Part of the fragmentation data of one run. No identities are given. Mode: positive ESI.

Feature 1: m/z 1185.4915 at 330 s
intense (> 30 %):
1185.4915
moderate (10–30 %):
1005.4205	1125.4792
faint (≤ 10 %):
145.1021	169.0969	195.1149	205.1002	220.7867	225.1128	301.1764	495.1829	503.2772	554.0961	625.2811	742.2894	885.3889	945.4280	1065.4607	1066.4514	1125.0588	1126.4865	1180.7726

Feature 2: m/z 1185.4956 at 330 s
intense (> 30 %):
1185.4873
moderate (10–30 %):
1005.4190	1065.4529	1066.4558	1125.4647
faint (≤ 10 %):
129.0726	175.1462	195.1196	235.1340	425.2250	441.2324	443.2609	499.2579	711.1038	765.3391	834.3372	885.3958	946.4103	1006.4238	1067.4677	1126.4730	1127.4678

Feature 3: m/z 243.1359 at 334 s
intense (> 30 %):
243.1352
faint (≤ 10 %):
95.0800	123.0786	141.0665	147.1172	160.0893	171.0618	209.1623	211.2125	224.2054	225.1827

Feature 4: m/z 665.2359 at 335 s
intense (> 30 %):
337.1056	351.1214
moderate (10–30 %):
338.1045	352.1216
faint (≤ 10 %):
353.1271	663.3731

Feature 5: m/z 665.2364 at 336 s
intense (> 30 %):
337.1051	351.1210
moderate (10–30 %):
338.1089	352.1245
faint (≤ 10 %):
353.1328

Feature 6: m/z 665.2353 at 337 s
intense (> 30 %):
337.1043	351.1195
moderate (10–30 %):
338.1109	352.1214
faint (≤ 10 %):
205.1556	336.1329	343.1872	353.1213	409.3135	662.4114	663.4338

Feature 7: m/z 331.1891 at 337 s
intense (> 30 %):
149.0595	331.1843
moderate (10–30 %):
105.0326	150.0639	163.0694
faint (≤ 10 %):
85.0393	98.1080	106.9753	107.0864	115.0762	119.0494	125.0939	143.0691	145.0977	164.0837	189.1712	193.0872	279.2249	289.1417	291.1496	293.2137	329.1580

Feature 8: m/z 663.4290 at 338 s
intense (> 30 %):
337.1077	351.1217	663.4335
moderate (10–30 %):
133.0882	239.0303	290.1453	337.2378	342.6896	351.2067	352.1122	384.3691	425.0630	661.3644	661.4011	661.8913
faint (≤ 10 %):
208.1319	245.0825	365.1398	597.2524	613.6089	641.3680	660.4066

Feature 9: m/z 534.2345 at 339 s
intense (> 30 %):
149.0580	307.1176
moderate (10–30 %):
105.0326	150.0636	193.0864	194.0900	351.1481
faint (≤ 10 %):
99.0811	147.1183	269.2053	307.0708	308.1019	308.1260	337.1067	377.1476	417.1510	443.2949	484.4862	499.0874	531.3228	532.3690	532.4001

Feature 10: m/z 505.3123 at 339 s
intense (> 30 %):
503.3518	505.3098
moderate (10–30 %):
503.3026
faint (≤ 10 %):
122.0314	143.1027	144.9163	189.1194	204.1569	230.1194	233.0749	269.2200	296.2617	299.2489	313.1695	363.2090	440.5352	457.2993	484.2907	485.2995	496.5750	503.1605	503.2463

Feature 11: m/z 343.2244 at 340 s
intense (> 30 %):
343.2262
moderate (10–30 %):
105.0317	163.0754	289.1178
faint (≤ 10 %):
79.0192	79.0551	121.0995	137.0559	151.0966	155.1104	211.1515	215.0508	242.8819	257.0832	271.1339	275.1958	285.2678	289.0719	290.8686	318.9582	325.2736	341.2321

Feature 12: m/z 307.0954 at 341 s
intense (> 30 %):
307.0927
moderate (10–30 %):
163.0737	164.0785	165.0917	291.1923
faint (≤ 10 %):
98.9799	105.0343	133.0601	148.1209	151.0791	153.0005	177.0872	179.1017	181.0091	183.1178	189.1105	192.9418	193.0960	263.2150	275.1927	305.1501	305.2102

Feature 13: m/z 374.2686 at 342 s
intense (> 30 %):
123.0448	374.2650
moderate (10–30 %):
149.0587	301.1816
faint (≤ 10 %):
101.0698	107.0486	119.0901	163.0743	163.1005	209.0116	215.1272	215.1767	229.1681	257.0396	267.2366	267.9247	298.1193	301.1366	315.1176	330.7053	354.2367	372.3530

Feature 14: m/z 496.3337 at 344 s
intense (> 30 %):
104.1048	184.0729
moderate (10–30 %):
86.0972	125.0607	433.2438	493.2473	493.3106	493.7918	494.3134	494.7850
faint (≤ 10 %):
113.0914	125.0032	209.1159	216.8220	217.0941	268.1797	292.1822	373.2230	379.1469	423.1818	440.3025	493.4526

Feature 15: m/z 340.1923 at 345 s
intense (> 30 %):
338.1105
moderate (10–30 %):
163.0756	340.1907
faint (≤ 10 %):
93.0707	105.0366	112.0756	127.1017	128.1166	138.0925	139.0077	162.0609	206.9885	209.1499	215.0673	277.2082	287.9430	290.1491	306.9428	321.2446	337.0310	338.2458

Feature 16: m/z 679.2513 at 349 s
intense (> 30 %):
337.1042	365.1367
moderate (10–30 %):
338.1071	366.1404
faint (≤ 10 %):
676.4149

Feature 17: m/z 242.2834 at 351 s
intense (> 30 %):
242.2858
moderate (10–30 %):
187.9378
faint (≤ 10 %):
74.9290	97.0886	155.9827	164.0791	223.2010	225.2223

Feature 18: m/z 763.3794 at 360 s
intense (> 30 %):
421.2324
moderate (10–30 %):
321.1442	365.1344	422.2390
faint (≤ 10 %):
146.9837	221.0552	366.1376	419.1902

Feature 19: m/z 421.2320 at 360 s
intense (> 30 %):
421.2352
moderate (10–30 %):
146.9823	321.1427	365.1287	419.2159
faint (≤ 10 %):
135.1148	149.1331	163.0737	181.9966	205.0916	207.1410	217.1575	221.0506	222.0584	249.1549	304.2262	323.1643	323.2747	325.2921	337.2006	365.1540	393.1673

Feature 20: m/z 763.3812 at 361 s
intense (> 30 %):
365.1380	421.2318
moderate (10–30 %):
422.2369
faint (≤ 10 %):
146.9807	163.0723	321.1452	366.1420	419.1836	423.0930

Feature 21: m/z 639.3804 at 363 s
intense (> 30 %):
343.2224	639.3772
moderate (10–30 %):
133.0848	166.0881	177.1111	188.1023	337.2072	339.1573	365.1427	636.4084	637.3911	637.7133
faint (≤ 10 %):
89.0573	147.0802	155.0991	291.2398	319.1938	338.2047	344.2321	366.1373	371.1665	632.3846

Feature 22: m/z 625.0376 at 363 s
intense (> 30 %):
625.0330
moderate (10–30 %):
133.0856	623.0488	623.3824
faint (≤ 10 %):
85.1016	89.0585	121.0631	124.0795	144.0789	149.0970	177.1108	221.1429	247.2098	291.2317	311.2057	355.2286	365.1367	407.2059	451.2247	617.7104	622.7035	623.3286

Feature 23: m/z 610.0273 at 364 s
intense (> 30 %):
610.0248
moderate (10–30 %):
89.0602	608.3726
faint (≤ 10 %):
85.1018	127.1490	133.0862	166.0871	177.1126	188.1026	210.1169	221.1407	232.1300	254.1478	291.2337	320.1805	363.1797	407.2030	451.2338	495.2688	603.0391	603.3704	608.0235

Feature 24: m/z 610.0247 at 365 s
intense (> 30 %):
610.0244
moderate (10–30 %):
89.0603	608.3726
faint (≤ 10 %):
85.1001	133.0871	165.0914	166.0912	177.1118	178.1163	188.0966	199.1272	210.1165	291.2379	376.8949	463.2475	495.2562	565.9975	602.6927	603.0289	606.4214	607.4131	608.0176

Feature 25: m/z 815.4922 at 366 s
intense (> 30 %):
815.4902
moderate (10–30 %):
813.0096	813.5066
faint (≤ 10 %):
85.1011	89.0609	133.0850	177.1108	339.1693	365.1337	407.2048	451.2330	595.3303	639.3564	749.4533	772.4425	804.4964	805.0055	805.4929	811.5235	812.4887	812.5383	813.4075

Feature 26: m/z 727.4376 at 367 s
intense (> 30 %):
727.4372
moderate (10–30 %):
724.9598	725.4614
faint (≤ 10 %):
85.0996	89.0601	121.0658	133.0867	144.0769	155.1001	166.0919	175.0965	177.1113	221.1360	247.2040	265.1694	291.2307	365.1311	451.2311	495.2661	684.3783	684.8939	716.4470

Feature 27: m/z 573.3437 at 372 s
intense (> 30 %):
573.3447
faint (≤ 10 %):
85.1018	89.0590	121.0645	133.0868	155.0983	166.0921	177.1139	188.1025	210.1153	221.1353	232.1317	247.2054	291.2319	495.2521	499.2841	499.7805	562.3541	562.8569	570.3435	570.8698	571.3643

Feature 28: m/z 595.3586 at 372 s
intense (> 30 %):
595.3585
moderate (10–30 %):
592.8767
faint (≤ 10 %):
85.1020	87.0440	89.0584	121.0630	133.0836	165.0914	166.0897	177.1124	199.1272	221.1396	232.1321	254.1424	265.1694	311.2054	377.2422	435.2195	584.3625	584.8682	592.3463	593.3849

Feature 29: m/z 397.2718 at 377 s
intense (> 30 %):
397.2755
faint (≤ 10 %):
81.0721	83.0859	99.0808	101.0703	155.9816	169.1617	183.1342	203.0250	206.0126	208.1739	263.2314	271.1538	279.2339	306.1566	335.2838	341.2117	353.1903	361.2716	382.3363	395.2181	395.3640

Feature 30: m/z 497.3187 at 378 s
intense (> 30 %):
497.3214
moderate (10–30 %):
133.0838
faint (≤ 10 %):
87.0453	89.0602	98.9837	113.1340	117.0940	155.0081	173.0241	210.1038	229.0487	241.2131	301.7212	307.1726	367.2696	395.2265	449.2514	477.2938	486.3171	486.8301	495.3114	495.3814

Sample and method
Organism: Homo sapiens
MS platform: maXis
Material: feces
Project: Danone fermentation study
Tags: fecal, fermentation, fermented foods
Repository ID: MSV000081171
